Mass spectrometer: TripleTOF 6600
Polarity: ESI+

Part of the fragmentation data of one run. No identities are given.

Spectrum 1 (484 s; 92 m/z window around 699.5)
abundant	669.3545 670.3521
less abundant	399.2538 685.3243 647.3758 120.0786 671.3502 691.3410 692.3391 670.3777 704.3959
low abundance	656.2588 686.3149 641.2936 703.3204 648.3718 400.2628 701.2861 746.8665 268.1646 625.3143 556.2743 657.2560 573.2964 370.1286 691.3185 663.2764 227.1713 732.3652 166.0848 670.8413 136.0737 557.2657 731.3456 627.3047 913.4481

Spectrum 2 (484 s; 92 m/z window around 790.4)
abundant	1128.5962 785.9121 1172.5602 330.1381 786.4073 399.2559 1129.5990 202.0794 1173.5645 259.0994 720.3583 797.4011 1027.5536 720.8695 804.8900 670.8298 443.2211 786.9173 796.8942 805.3923 671.3327
less abundant	1028.5463 940.5139 1174.5663 231.1672 898.4444 730.3463 1130.6003 807.8962 268.1622 712.3425 174.0853 808.3980 787.3958 1154.5520 169.0947

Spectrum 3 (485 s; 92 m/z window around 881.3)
abundant	764.3525 765.3430 120.0775 136.0726 1040.4700 926.9102
less abundant	227.1008 166.0822 516.2007 752.8267 983.4355 484.2370 313.1483 413.1989 851.3844 300.1167 755.8317 1011.4432 991.3947 1039.9535 782.7990 167.0797 637.2551 1152.4911 769.3076 756.8082 746.3496 712.3406 888.3557 764.3123 281.1208 370.1313 1181.5442 932.3869 767.3788 1080.4846

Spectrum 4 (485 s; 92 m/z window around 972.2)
abundant	813.2964 848.2387 826.2809 663.2722 854.7618 845.7432 979.4982 839.7419 279.1285 204.0806 808.2617 783.3636 691.3366 679.2490 849.5089 708.5128 831.2923 815.2909 815.4243 960.3004 789.2390 776.2905 842.1957 820.5162 811.7512 810.2486 808.3943 1151.4705 843.7529 821.5804 780.0905 778.3958 853.2665 832.7729 829.4368 965.3139

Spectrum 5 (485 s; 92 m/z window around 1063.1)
abundant	641.3387 1088.4846 1089.4761 1024.5691 415.2505 279.1021 1090.4940 848.4109 874.4390 691.3387 1066.4889 227.1000 642.3543 838.6740 1039.5299 1088.5452 1048.5096 885.4438 1068.5205 423.2119 652.2434 874.3831 865.2336 1050.4797 1049.4380 1025.4911 1023.5435 823.3849 990.4712 842.4722 524.2268 924.5901 677.2923 909.1666 900.6484 897.2390

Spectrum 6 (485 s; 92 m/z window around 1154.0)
abundant	691.3304 840.5316 692.3323 1172.6354 1025.4777 916.3038 443.2271 1180.5365 1003.4647 1172.5616 1144.5435 647.3175 974.4130 1128.4796 1115.3894 1111.5583 1109.5374 1105.3831 1061.0256 858.3405 1042.4298 1027.3988 997.3050 955.6863 940.8226 1165.5488 1139.5851 1007.4977 707.2897 834.3948 833.4133 1181.5779 1154.5325 1000.0766 1134.5865 994.4929

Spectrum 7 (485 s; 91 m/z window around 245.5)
abundant	223.0624 229.1133 223.9885 279.1561 149.0212 223.1048 182.9580 281.0483 217.1017 207.0270 141.9554 205.0822
less abundant	292.6389 267.0593 229.4463 214.9136 239.0872 269.9559 137.9627 246.8613 208.9413 224.0612 190.9359 230.8849 223.7847 215.1230 271.1891 201.0072 258.8813 273.1658 155.0004 224.1246 282.0475 202.0122 267.1667 275.8883

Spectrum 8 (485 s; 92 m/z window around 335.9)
abundant	324.1908 516.2776 343.1628 132.0996 324.6924
less abundant	281.0482 417.2095 297.0783 169.0945 343.6663 517.2823 268.1617 351.1472 221.1255 335.1743 301.1378
low abundance	328.6344 249.1205 498.2690 282.0489 488.2808 325.1915 299.0704 315.1892 336.1727 283.0473 418.2100 346.1746 298.0788 351.6511 240.1664 329.1377 313.9022 528.2114 344.1610 300.8749

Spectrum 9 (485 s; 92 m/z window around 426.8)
abundant	330.1366 402.9462 533.2491 533.7546 259.1017 403.1946 583.7819 443.2193 202.0809
less abundant	398.4420 417.2090 584.2697 398.6914 449.7872 441.7956 398.4582 445.7914 403.2095 399.4555 399.2552 406.9406 403.4485 489.7341 398.9515 534.2546 371.7873 407.1930 393.9445 525.2599 132.0998 417.8016 398.1938 404.7879 394.1850 331.1421 394.7003

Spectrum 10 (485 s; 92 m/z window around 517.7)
abundant	670.8276 132.0998 720.3626 531.6016 536.9229 671.3313 537.2577 516.2774 720.8704 524.2745 531.9356 202.0799 445.7928 542.2521 441.7974 704.3442
less abundant	330.1378 532.2696 537.5925 721.3599 174.0845 704.8488 524.6128 731.3528 671.8335 542.5810 231.1655 259.1018 898.4388 268.1620 517.2750 169.0940 1172.5647 696.3610 681.8135 531.2521

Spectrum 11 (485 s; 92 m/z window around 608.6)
abundant	647.3743 399.2572 648.3776
less abundant	516.2786 400.2596 268.1633
low abundance	169.0949 417.2111 649.3777 517.2791 498.2663 231.1680 249.1207 221.1255 488.2814 269.1644 346.1700 401.2612 629.3580 240.1678 418.2140 518.2815 499.2675 650.3774

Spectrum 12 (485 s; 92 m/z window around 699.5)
abundant	669.3535 691.3344 670.3546
less abundant	692.3377 685.3203 399.2582 671.3467 647.3687
low abundance	647.3081 641.2925 693.3450 720.3641 556.2739 656.2580 670.8265 686.3215 625.3143 657.2662 720.8700 648.3689 120.0780 663.2762 202.0795 1172.5685 268.1587 701.2875 703.3137 707.3078 453.1728 704.3857 648.3061 679.2446 330.1383 443.2153 626.3207 898.4512

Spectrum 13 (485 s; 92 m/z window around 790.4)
abundant	785.9135 1128.6007 1172.5674 330.1381 786.4159 399.2567 1129.6006 202.0798 259.1010 720.3649 1173.5693 1027.5471 804.8875 670.8315 797.3990 796.9020 720.8673 805.3854 786.9196 671.3311 443.2208
less abundant	807.8958 231.1673 808.3961 940.5173 1028.5522 1154.5514 268.1624 1155.5436 997.5101 174.0851 730.3425 1174.5747 1130.6085 898.4362 712.3412

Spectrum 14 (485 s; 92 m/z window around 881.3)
abundant	764.3447 120.0795 753.3257 752.8318 136.0746 755.8392 691.3351 756.3279 750.3201 771.8182 1040.4614 763.8170 166.0836 765.3583 747.3182 791.8151 750.8177 313.1519 760.8054 774.8176 1157.4969
less abundant	775.3091 756.8247 777.2937 990.3677 679.2399 766.8301 761.3133 804.3151 370.1292 790.8221 1040.9592 750.3529 757.8104 227.1010 761.8177

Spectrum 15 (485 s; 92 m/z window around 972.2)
abundant	691.3316 989.4136 279.1269 698.3579 833.2786 782.3071 816.2378 761.2708 843.7706 804.7740 788.7712 797.2556 780.2901 863.8679 990.3958 765.3201 813.7856 805.7182 669.3735 822.2831 756.3731 810.3776 853.7469 685.3125 992.5066 980.4479 719.3555 812.3069 952.5251 798.7849 848.7365 783.2635 641.2913 828.8170 815.8433 811.2481

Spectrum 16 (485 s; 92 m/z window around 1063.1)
abundant	691.3359 415.2526 641.3453 1088.4767 692.3383
less abundant	647.3063 788.4050 1089.4824 663.2754 423.2187 848.3642 1027.5759 279.0909 642.3606 1021.4622 227.0994 693.3440 904.1553 1154.5488 858.6583 1084.4509 929.5374 1069.5923 733.1653 1040.4768 685.3240 1067.4945 902.6901 1041.5358 751.3168 866.2239 861.2534 854.7343 1083.5082 805.3655 642.3436

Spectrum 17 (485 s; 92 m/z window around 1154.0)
abundant	691.3351 669.3505
less abundant	692.3340 1154.5509 663.2930 1172.5521 685.3190 641.2974 1143.0604 1128.3925 805.3940 647.2975 832.4457 947.3353 979.4401 1015.1321 706.2601 929.1157 1084.4058 1155.5663 774.8150 1182.5287 970.4882 1128.5990
low abundance	693.3300 670.3594 648.3069 883.3174 670.3362 1025.7240 399.2623 1017.3683 907.1284 811.7949 878.0996 1145.5702

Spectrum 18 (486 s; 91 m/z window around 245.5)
abundant	229.1118 223.1102 223.0623 182.9577 149.0198 223.9860
less abundant	279.1556 292.6417 281.0464 229.4447 205.0823 207.0296 141.9554 217.1029 471.1882 223.7865 224.1218 267.0588 223.4395 230.8867 208.9436 214.9142 258.8845 190.9366 239.0892 246.8616 155.0007 201.0064
low abundance	137.9611 275.8845 269.9589 219.8935 271.9012 224.0597 215.1216 213.1427

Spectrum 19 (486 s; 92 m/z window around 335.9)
abundant	324.1908 516.2799 343.1620 132.0998 324.6925
less abundant	417.2105 281.0472 343.6644 169.0949 268.1627 517.2803 351.1498 335.1768 297.0787 328.6343
low abundance	498.2659 221.1263 249.1201 488.2816 325.1942 301.1379 336.1711 315.1828 346.1726 351.6534 418.2129 282.0482 299.0633 335.6800 283.0469 352.1541 329.1380 528.2081 298.0799 240.1687 344.1675

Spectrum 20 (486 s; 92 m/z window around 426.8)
abundant	330.1372 533.2521 402.9461 403.1970 443.2197 583.7756 259.1005 533.7505 398.4424 202.0797 398.6936 417.2122 403.4485
less abundant	584.2753 399.1950 399.2529 406.9409 449.7843 398.9463 331.1389 371.7912 534.2585 541.2387 132.0980 445.7935 476.7131 399.4504 444.2238 441.7962 394.1917 404.7903 489.7390 407.1899 403.7040 169.0929 399.7031

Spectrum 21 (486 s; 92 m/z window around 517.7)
abundant	720.3642 132.0999 536.9251 670.8294 516.2762 537.2636 720.8663 531.5992 671.3309 524.2759 531.9388 202.0791 542.2498 524.6124 537.5934 445.7918
less abundant	330.1353 441.7981 704.3469 174.0844 532.2644 721.3649 517.2789 898.4365 542.5847 231.1680 531.2552 268.1631 731.3577 259.1021 169.0940 524.9401 671.8315 704.8469 1172.5605 1139.5756

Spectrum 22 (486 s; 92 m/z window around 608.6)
abundant	647.3747 399.2582 648.3775
less abundant	516.2775 400.2598 268.1623
low abundance	169.0946 417.2097 649.3771 517.2806 498.2672 231.1676 249.1210 488.2830 221.1255 401.2625 418.2140 629.3622 269.1654 346.1723 240.1674 499.2695 518.2806 650.3829

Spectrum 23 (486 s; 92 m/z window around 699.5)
abundant	669.3530 691.3352 670.3572
less abundant	692.3400 685.3176 647.3726 399.2548 671.3521
low abundance	647.3070 641.2941 686.3308 656.2562 720.3707 625.3289 556.2673 693.3327 648.3713 720.8655 663.2781 670.8294 707.3047 701.2897 516.2739 703.3105 400.2633 648.3079 657.2572 679.2441 453.1760 120.0793 627.3054 1172.5646 268.1600 729.3956 1058.5283 443.2177

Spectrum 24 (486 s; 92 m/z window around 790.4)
abundant	785.9124 1128.5975 1172.5640 330.1371 786.4158 399.2577 720.3665 1129.6014 202.0793 1173.5697 259.1010 1027.5490 797.3992 796.9022 804.8857 670.8326 805.3860 720.8657 786.9149 671.3289
less abundant	443.2216 1028.5592 808.3937 807.8918 231.1680 940.5222 997.5073 1154.5552 730.3502 787.4078 898.4371 1130.6024 1174.5677 797.9025 784.4291 174.0845

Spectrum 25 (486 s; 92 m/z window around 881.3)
abundant	764.3403 120.0781 752.8212 691.3311 1040.4553 765.3307 755.8300 763.8211 136.0747 990.3773 1039.9524 753.3173 756.3398 760.8171 756.8186 749.3092 766.8199 771.8148 761.3050 772.8145 664.2747 757.3139 768.8060 926.4067 663.2825 761.8022 749.8102 818.8838 750.3180 772.3172 774.7951 753.8140 790.8042 753.3472 692.3364 749.8361

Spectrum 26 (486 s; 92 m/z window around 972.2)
abundant	691.3391 647.3063 829.7584 968.4576 279.1316 559.2803 989.3918 775.3253 669.3459 227.1016
less abundant	663.2659 1057.5157 783.1568 199.1099 843.1187 886.4657 641.2905 664.2849 737.3994 785.3968 835.7585 475.1702 798.2887 791.3792 969.4713 685.3406 772.3078 950.4606 844.1310 692.3199 794.3382 848.7751 129.1013 865.7436 1068.5607 891.2427

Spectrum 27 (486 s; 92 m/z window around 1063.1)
abundant	691.3336 692.3407 647.3055
less abundant	641.3447 415.2521 663.2786 1088.4882
low abundance	1081.3877 648.3247 1089.4830 693.3373 707.3031 980.0551 1066.4878 642.3423 669.2852 669.3477 685.3127 227.0979 950.4368 1088.5321 641.2923 1067.5828 1092.5045 416.2519 1070.5579 842.3530 1067.5419 788.8173 818.9229 849.3701 902.1179 821.2026 423.2288 1041.4896 1090.4762

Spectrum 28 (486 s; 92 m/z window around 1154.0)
abundant	691.3394 692.3350
less abundant	647.3120 669.3493 663.2750 685.3281
low abundance	1172.5873 670.3529 648.3053 804.8695 979.4348 664.2845 805.3549 625.3205 641.2970 1173.5742 878.4945 1155.5475 1180.5554 686.3143 683.2333 1156.6212 669.2823 707.2954 920.1102 800.3390 679.2346 981.4614 708.3223 788.3992 982.4749 957.1287 1150.5930 1181.5546 1172.5464 741.2180

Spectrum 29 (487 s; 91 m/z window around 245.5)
abundant	229.1121 223.1085 223.0627 292.6385
less abundant	229.4464 149.0202 279.1563 182.9601 223.9852 281.0506 205.0829 217.1043 223.4431 223.7836 267.0611 207.0292 471.1896 224.1239 246.8587 214.9118 239.0869
low abundance	141.9559 208.9400 201.0062 230.8860 190.9364 137.9617 271.1869 154.9997 293.1374 258.8824 275.8866 224.0611 234.4331 213.1441 253.1392

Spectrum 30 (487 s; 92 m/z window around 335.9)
abundant	324.1924 516.2794 343.1637 132.0997 324.6928
less abundant	417.2092 517.2826 169.0945 351.1484 343.6675 268.1620 281.0483 335.1764 328.6303
low abundance	221.1263 498.2662 297.0779 249.1206 325.1913 488.2818 336.1706 329.1328 346.1723 315.1840 418.2125 351.6508 301.1376 335.6777 528.2094 240.1679 344.1656 321.1494 282.0486 352.1519 572.2344 499.2730

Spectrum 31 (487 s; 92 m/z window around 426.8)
abundant	402.9473 533.2499 403.1980 330.1366 583.7824 533.7529 259.0989 399.2549 443.2206 202.0803 406.9346 398.4403
less abundant	417.2059 398.6900 398.9496 584.2728 445.7944 347.6039 441.7984 449.7873 399.2080 407.1958 394.4457 403.4587 399.4554 371.7914 417.2196 425.2090 489.7357 412.6885 403.4406 340.1239 525.7648 402.6915 418.2205 534.2629

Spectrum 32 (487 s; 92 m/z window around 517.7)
abundant	516.2771 132.1001 536.9236 720.3635 670.8298 531.6035 671.3315 720.8656 537.2606 202.0795 531.9390 441.7950 524.2730 445.7934 524.6146 542.2504
less abundant	268.1631 532.2636 704.3484 517.2809 537.5928 174.0845 169.0937 231.1687 498.2662 330.1365 671.8317 731.3516 721.3649 898.4361 542.5887 704.8454 1172.5663 731.8522 531.2495 259.1005

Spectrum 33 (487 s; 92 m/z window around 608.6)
abundant	647.3730 399.2563 648.3768
less abundant	516.2774 400.2585 268.1621
low abundance	169.0941 417.2083 517.2795 649.3799 498.2658 231.1682 249.1207 488.2816 221.1253 346.1720 401.2589 629.3577 269.1649 418.2113 240.1676 499.2694 518.2849 650.3824 141.0990

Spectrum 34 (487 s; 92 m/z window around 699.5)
abundant	669.3535 691.3353 670.3534
less abundant	685.3156 647.3699 692.3358 399.2557 671.3575
low abundance	641.2928 686.3246 647.3087 656.2515 625.3201 657.2625 648.3793 556.2700 701.2859 663.2755 516.2744 693.3449 453.1716 707.3057 268.1658 642.2949 400.2576 626.3188 720.3763 663.3337 627.3074 672.3506 728.8936 687.3243 649.3678 1011.5165 648.3037 913.4532

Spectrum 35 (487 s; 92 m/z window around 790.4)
abundant	1128.5967 1172.5634 785.9102 330.1370 786.4142 399.2572 1173.5608 259.1009 202.0795 1129.5986 797.3952 1027.5476 720.3577 804.8831 796.8961 670.8307 805.3873 720.8663 786.9160
less abundant	671.3284 443.2211 1028.5509 231.1671 940.5192 808.3940 807.8955 1154.5551 1130.6052 787.4034 730.3467 268.1620 174.0848 1174.5616 712.3445 784.4299 1110.5762

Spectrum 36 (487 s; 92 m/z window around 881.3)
abundant	764.3422 136.0737 691.3361 120.0775 663.2661 752.8347 755.8370 763.8171 1039.9553 166.0829 753.3249 1040.4637 778.3156 779.7858 167.0800 1122.9957 750.3258 771.7999 749.8121 756.3458 679.2440 782.8035 762.3063
less abundant	786.7994 849.3922 990.3766 685.2474 767.3251 227.1002 678.2368 983.9497 1181.5221 922.4882 647.2965 983.4491 300.1175

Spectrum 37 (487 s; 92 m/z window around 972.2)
abundant	691.3336 968.4823 1067.5278 427.2166 328.1470 853.4639 692.3398 1068.5435 199.1057 469.2499 568.3212 227.0999 969.4842 950.7258
less abundant	854.4327 110.0683 641.3043 664.2708 685.3173 980.4348 279.1346 772.2975 951.4489 979.4020 791.2705 1067.5825 568.2227 326.1712 647.2960 816.7011 663.2696 913.3945 686.3136 1125.2039 822.2611 1008.4191

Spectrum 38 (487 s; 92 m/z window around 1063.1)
abundant	691.3339 692.3409
less abundant	647.3080 641.3474 663.2778 415.2566 1081.3600 1082.3744
low abundance	648.3239 669.3535 693.3433 772.3163 1081.3970 1025.5182 1088.5106 642.3544 664.2773 641.2886 1067.5825 1084.5016 679.2567 1037.5081 671.3148 850.2299 1068.5780 423.2252 1049.5264 623.3331 1101.4857 459.1899 647.2834 947.1969 1097.3468 1088.4508 669.2729 707.3166

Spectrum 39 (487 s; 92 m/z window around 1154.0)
abundant	691.3388 692.3431
less abundant	647.3031 1172.5872 669.3524 979.4298 663.2741 877.4893 641.2853 1155.5571
low abundance	648.3116 625.3162 685.3190 1173.5532 1174.5743 1016.4944 1111.5936 686.3173 1009.4088 1145.5957 980.4406 878.4857 678.2474 924.4503 979.4067 649.3033 1169.5685 626.3240 914.2094 671.3004 1105.4778 693.3443 443.2162 927.3347 918.6308 999.0864

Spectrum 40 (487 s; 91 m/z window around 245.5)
abundant	229.1139 223.1077 292.6387
less abundant	229.4482 223.0612 182.9580 223.9864 149.0193 279.1584 281.0494 217.1040 223.4433 471.1855 223.7824 205.0826 207.0279 293.1420 224.1226 141.9554
low abundance	267.0610 239.0850 246.8593 230.8877 137.9611 190.9338 277.6130 208.9409 234.4338 258.8842 214.9143 269.9548 275.8883 155.0004 219.8957 229.7779 201.0049
